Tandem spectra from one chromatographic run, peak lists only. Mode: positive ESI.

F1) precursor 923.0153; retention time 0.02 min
Mz = { 102.0129, 287.9749, 677.9785, 789.9870, 920.4732, 923.0064 };
h = { 205, 274, 454, 599, 177, 999 };

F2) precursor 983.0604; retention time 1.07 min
Mz = { 299.0635, 301.9734, 547.7654, 592.8484, 618.7007, 651.5828, 696.6567, 721.7525, 734.8242, 745.8172, 759.7137, 760.1045, 761.1102, 761.8254, 774.6633, 806.1121, 812.6522, 828.9961, 842.7363, 851.2363, 857.5618, 922.0071, 922.0739, 923.0091, 936.4294, 943.9857, 944.9770, 953.8287 };
h = { 156, 65, 80, 74, 152, 91, 85, 116, 61, 101, 127, 131, 196, 93, 120, 53, 127, 87, 177, 89, 84, 999, 251, 290, 76, 338, 148, 104 };

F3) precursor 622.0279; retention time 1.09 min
Mz = { 268.9927, 330.8327, 334.9881, 337.0989, 339.0107, 340.1035, 360.8200, 361.9706, 365.9823, 369.1893, 372.8714, 413.4307, 439.8659, 460.8405, 476.9801, 480.7809, 480.9382, 485.8228, 489.1046, 506.9323, 540.0029, 549.2670, 622.0246 };
h = { 95, 66, 95, 82, 69, 49, 62, 83, 65, 99, 90, 80, 69, 42, 61, 70, 86, 46, 95, 72, 319, 73, 999 };

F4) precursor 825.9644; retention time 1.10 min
Mz = { 271.9902, 316.9362, 330.0385, 383.1855, 430.9830, 485.9120, 487.8245, 518.2238, 531.9415, 549.8690, 572.8683, 573.8161, 593.9196, 598.0429, 601.1559, 608.7014, 613.2748, 616.5882, 676.9691, 685.7798, 695.9423, 701.9272, 734.7794, 752.1221, 804.6484, 822.0184, 823.0187, 825.9689 };
h = { 166, 219, 153, 97, 129, 95, 70, 71, 151, 95, 93, 71, 63, 136, 112, 75, 90, 100, 71, 151, 127, 129, 117, 119, 100, 139, 116, 999 };

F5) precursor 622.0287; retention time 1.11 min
Mz = { 242.9934, 268.9253, 394.8914, 454.7744, 459.1572, 477.9695, 478.9823, 482.8921, 505.1360, 540.0029, 540.9948, 541.1897, 622.0308 };
h = { 102, 155, 117, 107, 101, 117, 97, 110, 77, 314, 48, 88, 999 };

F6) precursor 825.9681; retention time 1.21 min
Mz = { 204.0547, 331.2590, 360.8835, 376.9774, 400.7919, 452.2981, 460.7474, 476.7760, 523.0182, 532.7382, 548.7934, 556.7915, 558.8049, 575.8465, 578.7755, 587.0042, 597.6011, 603.7946, 605.8762, 645.1906, 685.7513, 697.8062, 723.8856, 765.7130, 822.0495, 823.0197, 824.0186, 825.9656 };
h = { 112, 131, 44, 99, 57, 50, 43, 87, 58, 37, 65, 152, 109, 56, 93, 74, 39, 57, 84, 56, 53, 33, 41, 56, 142, 71, 39, 999 };

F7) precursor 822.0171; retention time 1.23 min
Mz = { 256.1615, 461.9423, 466.8763, 469.9117, 472.8358, 483.7197, 516.7249, 545.7927, 547.8400, 561.0926, 568.7822, 573.9129, 575.8644, 584.4807, 591.9883, 593.1269, 598.9432, 617.9595, 621.9675, 631.8715, 644.8298, 693.9516, 698.5219, 699.8786, 734.1113, 739.2222, 790.0066, 822.0100 };
h = { 861, 808, 680, 531, 563, 276, 383, 819, 648, 903, 903, 425, 595, 924, 723, 691, 765, 457, 999, 627, 670, 446, 531, 606, 446, 351, 446, 903 };

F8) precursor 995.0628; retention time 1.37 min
Mz = { 299.2732, 464.8828, 543.8480, 559.8402, 589.9094, 620.3475, 667.7820, 695.7880, 732.6670, 732.7959, 734.8471, 740.8257, 751.7170, 753.6085, 774.7803, 789.7549, 861.3639, 897.9960, 922.0120, 922.0711, 923.0097, 924.0222, 943.9884, 944.9902 };
h = { 45, 54, 104, 71, 125, 88, 54, 44, 66, 64, 78, 59, 52, 38, 141, 54, 70, 32, 999, 198, 226, 68, 53, 61 };

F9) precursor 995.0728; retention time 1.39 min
Mz = { 352.8906, 359.8187, 416.4447, 564.7444, 579.7750, 642.7517, 671.0036, 696.8173, 740.8791, 766.8464, 775.7605, 800.9616, 818.6271, 885.9855, 903.9404, 922.0053, 922.4526, 923.0052, 924.0233, 928.9692, 944.9888, 945.0906 };
h = { 138, 203, 165, 116, 130, 128, 77, 81, 116, 207, 71, 95, 95, 142, 89, 999, 152, 150, 95, 67, 71, 85 };

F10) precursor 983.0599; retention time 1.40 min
Mz = { 364.9091, 425.7795, 464.0664, 467.5676, 617.9736, 637.6850, 657.6885, 688.8384, 689.8682, 717.7764, 723.0599, 725.0145, 736.6379, 759.7808, 761.0117, 793.6260, 800.0501, 804.0740, 808.8528, 841.0083, 855.6880, 864.5999, 922.0114, 922.1781, 923.0160, 924.0102, 943.9966, 944.1119 };
h = { 107, 89, 84, 98, 54, 53, 80, 85, 76, 70, 58, 110, 53, 54, 107, 76, 75, 102, 60, 69, 58, 52, 999, 91, 391, 97, 180, 89 };

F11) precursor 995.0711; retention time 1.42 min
Mz = { 491.1115, 571.0628, 572.8152, 600.8762, 665.7465, 682.7535, 684.8502, 705.7619, 738.6077, 756.4973, 777.7603, 779.6198, 798.5324, 808.8350, 835.0891, 858.9558, 872.2896, 922.0125, 923.0037, 924.0095, 924.0433, 926.7679 };
h = { 166, 113, 54, 75, 61, 70, 62, 104, 78, 71, 51, 54, 42, 67, 70, 73, 90, 999, 96, 62, 76, 56 };

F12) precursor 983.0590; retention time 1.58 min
Mz = { 542.8734, 586.7020, 620.9177, 628.7732, 646.8623, 732.7491, 744.7175, 754.8965, 758.7039, 770.7683, 785.5120, 792.7974, 820.7001, 834.7286, 849.8516, 919.9626, 922.0056, 922.3837, 923.0197, 943.9751, 979.9913, 980.0383 };
h = { 129, 132, 131, 65, 101, 84, 73, 60, 116, 81, 83, 66, 73, 114, 43, 112, 999, 91, 144, 261, 56, 51 };

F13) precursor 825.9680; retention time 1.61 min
Mz = { 405.7936, 406.7643, 463.0572, 474.8904, 482.8136, 485.8462, 502.7184, 506.7446, 546.6839, 562.6442, 573.8586, 621.8414, 634.9193, 685.0487, 690.1468, 747.0008, 762.8988, 763.2820, 822.0283, 823.0002, 825.9641 };
h = { 42, 99, 71, 61, 92, 59, 53, 77, 80, 54, 35, 52, 83, 99, 37, 46, 56, 39, 91, 51, 999 };

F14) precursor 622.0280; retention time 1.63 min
Mz = { 269.0072, 273.9453, 284.0639, 386.8746, 411.4757, 415.9356, 424.9927, 436.0069, 448.7837, 475.9950, 477.9904, 480.4783, 495.1765, 520.7515, 540.0081, 544.8130, 558.0122, 622.0250 };
h = { 66, 135, 57, 75, 120, 78, 125, 100, 66, 68, 75, 102, 41, 54, 105, 94, 147, 999 };

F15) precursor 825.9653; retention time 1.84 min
Mz = { 242.9713, 273.9455, 285.2218, 359.1215, 368.9836, 411.0727, 425.0661, 460.1260, 480.7791, 572.7443, 581.0262, 588.1792, 602.8875, 603.8450, 633.8529, 633.8920, 638.1693, 651.9213, 666.7272, 667.9823, 671.8135, 695.9206, 716.7855, 717.1773, 822.0043, 823.0311, 825.9627 };
h = { 134, 105, 91, 67, 143, 91, 57, 48, 76, 83, 80, 95, 113, 75, 100, 111, 78, 135, 41, 76, 111, 54, 64, 81, 126, 215, 999 };

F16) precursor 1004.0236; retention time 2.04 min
Mz = { 412.9185, 519.9885, 540.5020, 604.1198, 614.8352, 657.0909, 672.8638, 694.7089, 701.8607, 702.9372, 722.8749, 730.9763, 740.6167, 759.3737, 759.7104, 760.7073, 771.0875, 779.0903, 819.6552, 830.7166, 863.6337, 911.0471, 922.0110, 943.9860, 944.0709, 944.9899, 945.9994, 985.9677 };
h = { 56, 71, 65, 77, 51, 58, 67, 49, 130, 46, 68, 42, 42, 55, 57, 77, 68, 68, 64, 66, 51, 59, 49, 999, 100, 157, 51, 65 };

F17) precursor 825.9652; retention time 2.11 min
Mz = { 328.0380, 361.2867, 476.7325, 485.9309, 500.2197, 526.9274, 557.0632, 566.9189, 595.1456, 609.9716, 622.6608, 641.9448, 663.1248, 667.9161, 673.1232, 743.0287, 823.0460, 825.9678 };
h = { 105, 217, 100, 117, 92, 96, 83, 112, 155, 74, 121, 105, 68, 89, 83, 45, 104, 999 };

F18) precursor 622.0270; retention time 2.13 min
Mz = { 272.8903, 288.9677, 291.0308, 339.1514, 376.9276, 390.0432, 394.9050, 398.8924, 400.1536, 404.1092, 438.0482, 453.1363, 456.3127, 472.8824, 475.9986, 477.9915, 478.8679, 480.0750, 499.1881, 519.3857, 521.0225, 523.3208, 531.0896, 540.0035, 566.7786, 575.1985, 590.1698, 622.0275 };
h = { 75, 107, 121, 118, 78, 104, 79, 83, 88, 155, 111, 92, 118, 111, 94, 91, 82, 90, 72, 119, 91, 79, 78, 170, 70, 122, 104, 999 };

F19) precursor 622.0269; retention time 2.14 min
Mz = { 334.3401, 336.8846, 349.9865, 357.0154, 357.9549, 359.2365, 360.8111, 378.8671, 406.8023, 407.9721, 419.0583, 430.8521, 447.1596, 452.8943, 464.8078, 469.8595, 473.8073, 474.0544, 518.1486, 520.8641, 540.0070, 568.9531, 576.1432, 586.1705, 622.0259 };
h = { 73, 60, 143, 92, 98, 116, 52, 122, 90, 101, 57, 70, 65, 78, 130, 67, 95, 84, 97, 154, 128, 152, 55, 109, 999 };

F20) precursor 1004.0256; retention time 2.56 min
Mz = { 386.4685, 415.2702, 490.1216, 516.9023, 560.9519, 640.2286, 685.8298, 690.9312, 706.6525, 713.9363, 718.7431, 728.7053, 733.9160, 741.0837, 750.0043, 752.5797, 782.9294, 830.0024, 833.3670, 846.7185, 904.9781, 922.0274, 923.0064, 927.6870, 943.9894, 944.9825, 945.0373, 945.9814 };
h = { 94, 70, 107, 73, 128, 49, 59, 70, 58, 65, 88, 90, 52, 73, 73, 70, 62, 48, 112, 84, 119, 121, 90, 52, 999, 174, 166, 41 };

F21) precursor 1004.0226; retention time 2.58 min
Mz = { 417.8951, 479.8729, 541.6636, 560.7133, 569.9717, 598.8680, 610.8148, 629.7667, 669.1262, 675.9808, 708.7881, 724.8851, 739.9759, 756.9708, 770.7002, 811.8033, 828.7533, 833.5740, 847.1697, 873.0289, 891.8118, 912.7734, 922.0162, 943.9930, 944.1204, 944.9743, 945.0341, 946.0114 };
h = { 77, 83, 91, 49, 72, 95, 85, 50, 62, 50, 47, 72, 47, 90, 49, 62, 54, 73, 55, 48, 76, 58, 53, 999, 70, 135, 139, 68 };

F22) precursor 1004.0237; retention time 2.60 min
Mz = { 339.0057, 366.0072, 399.1678, 405.2630, 408.9125, 466.0941, 500.0822, 528.7855, 547.5001, 553.9389, 579.8339, 587.7023, 612.7883, 642.2149, 650.7861, 653.7880, 691.6434, 691.9088, 710.2745, 756.7933, 762.3331, 801.7917, 927.1177, 941.5115, 943.9939, 944.9963, 945.9843, 992.9530 };
h = { 54, 55, 84, 41, 50, 55, 54, 51, 64, 48, 71, 45, 50, 43, 65, 55, 41, 65, 55, 40, 75, 62, 47, 59, 999, 300, 42, 48 };

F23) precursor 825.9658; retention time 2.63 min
Mz = { 383.0576, 440.8476, 450.9577, 456.9011, 460.8189, 463.4282, 470.9102, 472.9476, 486.7419, 502.7022, 515.3890, 568.5440, 578.9044, 606.8513, 616.8967, 619.8405, 622.9360, 636.6174, 636.7778, 641.0711, 662.9173, 706.8235, 708.8501, 731.0363, 794.0160, 822.0058, 823.0354, 825.9710 };
h = { 108, 130, 134, 61, 112, 76, 64, 69, 70, 66, 121, 74, 57, 78, 53, 113, 92, 102, 80, 61, 135, 81, 77, 70, 86, 89, 72, 999 };

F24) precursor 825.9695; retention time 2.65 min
Mz = { 374.9284, 484.8291, 506.9263, 526.1552, 530.9827, 533.3888, 592.9496, 608.0722, 620.9517, 635.8325, 641.0076, 644.9258, 692.8895, 693.9489, 693.9927, 694.8458, 734.4309, 769.0378, 822.0174, 825.9792 };
h = { 141, 193, 101, 77, 74, 49, 82, 121, 92, 112, 54, 109, 59, 149, 118, 114, 86, 76, 289, 999 };

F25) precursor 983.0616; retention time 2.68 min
Mz = { 413.2618, 435.3564, 438.0144, 507.9881, 585.1565, 600.6619, 649.7801, 653.8091, 671.9736, 691.8329, 692.9147, 696.0159, 704.8518, 705.6671, 771.7203, 777.9642, 780.9717, 790.0322, 795.7846, 835.8776, 845.9717, 850.6111, 883.6937, 922.0233, 923.0168, 924.0137, 943.9942, 945.0244 };
h = { 202, 162, 112, 168, 80, 122, 152, 134, 132, 132, 76, 176, 76, 164, 170, 126, 84, 142, 160, 84, 96, 126, 112, 999, 312, 190, 170, 176 };

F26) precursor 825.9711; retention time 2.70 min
Mz = { 221.1087, 252.9552, 296.1447, 355.0317, 435.9460, 442.8521, 461.9354, 467.7908, 487.9703, 498.7432, 508.9772, 532.7864, 549.2534, 581.0508, 593.7978, 603.9061, 609.9158, 634.8735, 638.7015, 648.8458, 669.0355, 675.8954, 685.9716, 697.0037, 701.3967, 733.1353, 822.0215, 825.9686 };
h = { 154, 148, 60, 101, 116, 85, 109, 116, 87, 87, 62, 62, 69, 110, 75, 103, 87, 78, 80, 56, 124, 91, 86, 71, 124, 83, 169, 999 };

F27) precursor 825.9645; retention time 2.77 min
Mz = { 175.0305, 251.1204, 324.8365, 329.1861, 430.9229, 442.7974, 482.8400, 520.8220, 545.1199, 554.6953, 559.0463, 581.9525, 586.4128, 610.8955, 631.4714, 632.2184, 666.7688, 681.6780, 708.8297, 726.0181, 729.2259, 756.9636, 757.7924, 781.1577, 790.0018, 815.1843, 823.0276, 825.9670 };
h = { 75, 75, 54, 104, 65, 90, 76, 71, 57, 66, 55, 67, 158, 55, 96, 90, 69, 64, 55, 90, 85, 76, 53, 55, 65, 57, 124, 999 };

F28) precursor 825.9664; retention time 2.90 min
Mz = { 275.9926, 276.9382, 384.9060, 409.0402, 420.8831, 457.4298, 512.9008, 534.8904, 537.2773, 540.8628, 564.7529, 576.8214, 576.8511, 601.6871, 623.9958, 626.8856, 630.8887, 634.6649, 660.7274, 685.7632, 693.9485, 695.9555, 696.5116, 706.8743, 762.1225, 819.6074, 822.0154, 825.9657 };
h = { 114, 144, 180, 139, 124, 146, 101, 99, 87, 131, 91, 111, 166, 81, 92, 89, 131, 64, 65, 74, 155, 107, 84, 89, 81, 77, 188, 999 };

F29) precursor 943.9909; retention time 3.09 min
Mz = { 285.0557, 378.9081, 383.9496, 385.9466, 398.8361, 424.4710, 426.8933, 462.8516, 492.7470, 522.8516, 553.1093, 564.6215, 629.2058, 638.8629, 639.6757, 645.0850, 657.9482, 666.4015, 687.6870, 767.6951, 785.6642, 786.0663, 789.9982, 797.9677, 808.9346, 869.1757, 921.9888, 943.9896 };
h = { 31, 66, 69, 62, 34, 100, 48, 39, 35, 42, 30, 34, 39, 31, 34, 32, 30, 28, 34, 28, 31, 42, 50, 33, 28, 36, 35, 999 };

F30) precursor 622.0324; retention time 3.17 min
Mz = { 245.0115, 285.9576, 290.9955, 298.0763, 329.0303, 351.9640, 354.8817, 354.9401, 360.9256, 371.2068, 384.1166, 409.4911, 415.9938, 427.4287, 434.8909, 446.8595, 455.9950, 456.8899, 457.9898, 466.7536, 478.0000, 540.0226, 542.0672, 555.9153, 567.8445, 594.7712, 611.2421, 622.0355 };
h = { 101, 82, 67, 99, 77, 95, 98, 78, 50, 63, 107, 95, 61, 122, 59, 98, 87, 63, 59, 55, 107, 79, 55, 91, 111, 54, 76, 999 };

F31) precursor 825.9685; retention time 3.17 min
Mz = { 316.9874, 432.7984, 463.1126, 505.8864, 534.7946, 546.9231, 605.9547, 620.5865, 628.9061, 633.2416, 633.8786, 647.7894, 661.9382, 666.9094, 670.7342, 676.8125, 692.7000, 716.9523, 808.0079, 816.8862, 822.0008, 823.0186, 825.9629 };
h = { 101, 125, 160, 42, 65, 63, 103, 88, 88, 51, 63, 71, 104, 51, 86, 101, 79, 59, 74, 83, 82, 51, 999 };

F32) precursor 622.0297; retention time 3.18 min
Mz = { 212.8967, 217.0568, 230.9709, 329.2091, 331.8603, 342.2482, 382.9324, 386.7907, 397.8830, 411.1536, 412.4608, 418.9753, 447.8912, 451.4802, 462.7468, 464.0104, 469.1934, 470.4865, 474.7299, 478.0036, 482.8929, 483.8262, 506.9899, 514.9539, 516.8488, 553.2288, 558.0001, 622.0244 };
h = { 165, 131, 124, 195, 174, 119, 108, 147, 131, 110, 128, 122, 156, 117, 126, 96, 114, 154, 92, 193, 115, 96, 206, 137, 108, 115, 137, 999 };

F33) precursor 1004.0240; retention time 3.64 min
Mz = { 350.0388, 419.8811, 452.9989, 524.7755, 549.9801, 611.6885, 626.6826, 636.8276, 640.7494, 644.3287, 646.9877, 693.7928, 700.5633, 750.5489, 756.7593, 762.6122, 772.6431, 773.7196, 824.5188, 834.0431, 844.5203, 850.5703, 917.5650, 921.9925, 936.4650, 943.9979, 944.9984, 945.9926 };
h = { 66, 92, 77, 35, 50, 52, 57, 52, 39, 63, 54, 52, 43, 37, 71, 35, 40, 62, 42, 71, 73, 55, 35, 94, 52, 999, 158, 46 };

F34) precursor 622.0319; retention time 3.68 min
Mz = { 191.1033, 229.9397, 264.9164, 273.9021, 316.0235, 328.9215, 355.0909, 358.8197, 372.8305, 376.8878, 378.0279, 382.8463, 382.9846, 393.9758, 405.1157, 414.8811, 415.9731, 416.9638, 476.0040, 517.9753, 519.9987, 536.8741, 539.9942, 540.0249, 540.9962, 551.3904, 565.8962, 622.0271 };
h = { 120, 117, 84, 178, 119, 88, 110, 175, 122, 78, 111, 82, 125, 187, 100, 157, 204, 59, 110, 71, 96, 96, 90, 78, 102, 190, 111, 999 };

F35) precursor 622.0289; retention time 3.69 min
Mz = { 256.9228, 261.0132, 269.9300, 292.8902, 334.9746, 392.0712, 398.9257, 401.0567, 415.9754, 416.9644, 426.0717, 436.7601, 437.3767, 452.9265, 462.8964, 470.8233, 494.8568, 512.8374, 526.7680, 529.8088, 533.2010, 540.0162, 551.0737, 562.1709, 622.0242 };
h = { 109, 107, 140, 52, 120, 94, 101, 96, 330, 102, 129, 107, 137, 57, 72, 63, 80, 72, 68, 80, 112, 203, 70, 125, 999 };

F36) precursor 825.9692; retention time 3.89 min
Mz = { 185.0389, 277.1136, 277.9100, 301.9710, 329.9598, 481.9805, 495.9486, 509.1546, 510.5594, 543.0161, 547.1727, 548.9639, 564.8174, 573.9240, 574.8777, 577.0059, 593.2033, 605.1526, 633.0964, 635.9210, 636.8210, 665.2045, 672.8240, 691.9752, 707.8061, 716.6110, 809.5229, 825.9664 };
h = { 140, 97, 172, 202, 154, 78, 105, 73, 100, 84, 89, 122, 89, 138, 138, 125, 60, 89, 100, 73, 119, 70, 92, 119, 111, 138, 118, 999 };

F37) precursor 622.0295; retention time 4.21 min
Mz = { 246.0838, 268.9805, 285.0409, 318.9494, 336.0026, 364.9894, 366.9479, 375.0287, 376.2264, 383.7822, 386.8804, 402.9574, 420.9004, 462.8241, 463.9209, 468.0756, 469.1508, 475.3844, 489.0463, 500.8053, 503.9557, 517.9888, 524.4653, 533.9500, 539.9957, 565.0262, 578.8753, 622.0324 };
h = { 134, 91, 155, 106, 132, 108, 111, 145, 108, 92, 115, 86, 132, 100, 148, 128, 92, 125, 109, 89, 92, 85, 100, 77, 115, 80, 101, 999 };

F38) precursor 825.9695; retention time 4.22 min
Mz = { 322.8940, 397.1472, 411.2094, 416.8925, 444.8169, 480.1565, 490.8275, 564.7616, 566.8859, 566.9359, 575.8177, 594.9029, 601.7637, 601.9424, 625.8477, 627.8151, 640.7291, 644.5963, 665.0001, 666.2048, 668.4308, 688.6406, 693.9784, 777.8427, 779.3510, 822.0361, 823.0181, 825.9796 };
h = { 139, 100, 135, 131, 206, 148, 140, 173, 135, 102, 173, 142, 137, 127, 139, 115, 98, 162, 119, 117, 162, 106, 131, 112, 185, 198, 104, 999 };

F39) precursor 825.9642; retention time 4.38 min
Mz = { 333.9478, 406.2304, 445.1620, 446.7674, 446.9897, 544.9347, 581.7160, 590.6842, 598.8615, 601.0463, 606.7880, 631.7432, 633.7506, 680.7933, 688.9124, 693.9850, 701.9938, 720.8837, 752.9072, 759.0268, 761.3854, 767.0474, 790.2081, 790.9422, 811.0005, 822.0182, 823.0347, 825.9685 };
h = { 63, 96, 101, 69, 88, 132, 90, 83, 83, 132, 96, 118, 64, 73, 68, 147, 117, 96, 157, 98, 117, 93, 120, 144, 139, 128, 159, 999 };

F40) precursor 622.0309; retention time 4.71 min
Mz = { 189.2281, 245.9305, 265.9443, 310.9992, 326.9928, 382.9481, 437.9425, 455.9883, 472.8597, 472.8929, 480.8687, 486.2323, 492.7884, 504.9932, 505.8529, 507.1689, 512.9610, 516.8867, 529.2452, 540.0041, 540.9961, 557.9444, 558.0354, 568.0035, 574.9928, 605.9077, 622.0285 };
h = { 103, 105, 136, 159, 65, 124, 63, 165, 168, 130, 122, 52, 88, 90, 140, 157, 63, 126, 73, 293, 92, 111, 105, 54, 86, 57, 999 };

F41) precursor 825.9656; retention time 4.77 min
Mz = { 194.0042, 314.8725, 319.1432, 367.2590, 409.8062, 494.9343, 504.6686, 519.2037, 528.1476, 534.6149, 544.8123, 548.6158, 563.8915, 574.9338, 612.5461, 622.9486, 630.0047, 635.6811, 649.2603, 652.6176, 658.7667, 685.0834, 686.8789, 689.9835, 765.2626, 766.7817, 822.0210, 825.9666 };
h = { 149, 110, 133, 123, 117, 112, 160, 117, 117, 96, 119, 137, 144, 168, 186, 121, 109, 103, 119, 102, 177, 102, 105, 98, 131, 117, 237, 999 };

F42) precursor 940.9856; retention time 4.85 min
Mz = { 340.8773, 358.7479, 404.8852, 442.9881, 444.0524, 445.0925, 453.0477, 458.7881, 480.8418, 498.4860, 501.2245, 507.5053, 624.8587, 652.9606, 657.9890, 720.9785, 722.8961, 727.6412, 737.9255, 768.4883, 789.9714, 803.9841, 813.7373, 815.9475, 837.1031, 858.9450, 881.9568, 915.2772 };
h = { 660, 522, 999, 669, 522, 559, 678, 458, 623, 651, 522, 779, 825, 632, 715, 889, 449, 477, 641, 440, 440, 449, 779, 798, 605, 504, 467, 678 };

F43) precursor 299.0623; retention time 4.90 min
Mz = { 200.8659, 205.0157, 221.0496, 265.0236, 266.0075, 267.0004, 268.9932, 274.0676, 279.9455, 281.0503, 282.0474, 282.9027, 283.0298, 284.0279, 285.0018, 285.0262, 299.0629 };
h = { 46, 45, 31, 168, 45, 46, 41, 56, 39, 162, 80, 40, 238, 95, 38, 44, 999 };

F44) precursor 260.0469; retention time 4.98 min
Mz = { 168.9910, 190.9972, 192.9973, 194.9987, 196.8748, 207.0327, 208.0309, 209.0134, 209.0342, 210.0199, 210.9866, 212.0107, 223.0630, 224.0619, 225.0425, 225.8850, 226.0408, 227.0208, 227.0437, 228.0189, 228.0402, 229.0231 };
h = { 52, 37, 31, 29, 34, 232, 111, 75, 52, 36, 30, 28, 21, 45, 999, 22, 473, 242, 148, 82, 35, 87 };

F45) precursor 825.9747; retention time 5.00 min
Mz = { 294.9875, 297.2037, 417.0329, 469.9380, 522.0779, 538.9277, 558.7823, 566.7744, 568.7054, 570.6446, 576.9252, 596.7960, 603.8879, 604.8662, 605.9650, 606.8387, 613.0410, 621.0392, 666.7520, 670.0718, 671.0591, 698.5610, 718.9234, 772.8987, 811.0731, 824.1403, 825.9653 };
h = { 157, 56, 131, 81, 138, 47, 76, 85, 137, 51, 94, 79, 147, 54, 123, 65, 53, 85, 50, 66, 97, 47, 79, 59, 73, 73, 999 };

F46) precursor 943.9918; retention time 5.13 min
Mz = { 217.1200, 278.1746, 316.9241, 337.1215, 345.1472, 365.9803, 420.8486, 440.9197, 442.4860, 498.9559, 566.7516, 593.9398, 597.9666, 623.3112, 632.8588, 645.7544, 671.8914, 677.3272, 683.6414, 728.8409, 753.9886, 758.2748, 772.9672, 785.6940, 799.0267, 823.0445, 902.0179, 943.9929 };
h = { 49, 62, 52, 68, 45, 59, 60, 73, 66, 68, 43, 92, 80, 47, 62, 56, 57, 55, 52, 84, 43, 60, 43, 59, 58, 63, 56, 999 };

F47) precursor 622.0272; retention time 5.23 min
Mz = { 184.0684, 245.1350, 245.8973, 270.9426, 283.0482, 312.8329, 324.9115, 349.0426, 368.2266, 381.9724, 396.9078, 401.0252, 453.0127, 455.0128, 455.1388, 463.1606, 474.9438, 476.8718, 476.9996, 482.9639, 488.7402, 500.9155, 506.8808, 521.8564, 540.0087, 541.5162, 593.6155, 622.0293 };
h = { 156, 200, 165, 134, 136, 119, 158, 127, 250, 136, 151, 119, 158, 152, 134, 119, 114, 136, 147, 152, 132, 119, 132, 114, 206, 138, 134, 999 };

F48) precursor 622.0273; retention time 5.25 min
Mz = { 239.1975, 252.0842, 277.0477, 350.0522, 354.8394, 363.2120, 364.0798, 374.8450, 398.9733, 432.7993, 439.9296, 452.9997, 453.9991, 454.1885, 519.0552, 526.9362, 540.0063, 541.0039, 558.0034, 567.0113, 568.9376, 582.9563, 594.8137, 622.0328 };
h = { 104, 167, 74, 113, 165, 158, 132, 183, 84, 130, 118, 148, 132, 84, 120, 55, 396, 55, 123, 79, 88, 62, 77, 999 };

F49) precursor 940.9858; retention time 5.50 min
Mz = { 214.9921, 232.0577, 283.9979, 300.2910, 332.0572, 398.0482, 421.1571, 458.8931, 483.9823, 489.0252, 556.7482, 569.0803, 619.1846, 643.0432, 648.9597, 663.6420, 668.8973, 677.0879, 678.8687, 703.0206, 722.9315, 742.1774, 790.4687, 792.6615, 800.6970, 806.9722, 877.0458, 902.0187 };
h = { 457, 999, 804, 491, 880, 440, 533, 719, 440, 423, 550, 525, 796, 474, 660, 525, 694, 432, 517, 423, 618, 517, 483, 466, 466, 466, 643, 601 };

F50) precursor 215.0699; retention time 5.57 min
Mz = { 163.5301, 184.1127, 184.1430, 189.5483, 212.0991 };
h = { 729, 999, 804, 556, 593 };

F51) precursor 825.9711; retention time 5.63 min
Mz = { 170.9717, 225.0213, 281.1010, 301.1020, 358.9001, 401.0117, 409.0793, 449.9059, 450.7009, 473.2137, 488.8681, 565.5272, 578.8011, 597.6730, 605.9982, 607.9734, 620.7310, 622.7748, 631.7103, 676.8822, 696.8436, 706.9821, 736.9802, 742.8795, 788.9514, 823.0294, 824.0443, 825.9666 };
h = { 105, 88, 133, 177, 111, 96, 251, 122, 79, 88, 154, 211, 89, 89, 130, 184, 98, 89, 96, 79, 113, 110, 130, 101, 108, 93, 84, 999 };

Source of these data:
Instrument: maXis
Run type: blank
Method: C18 reversed phase, ESI, maXis Q-TOF
Data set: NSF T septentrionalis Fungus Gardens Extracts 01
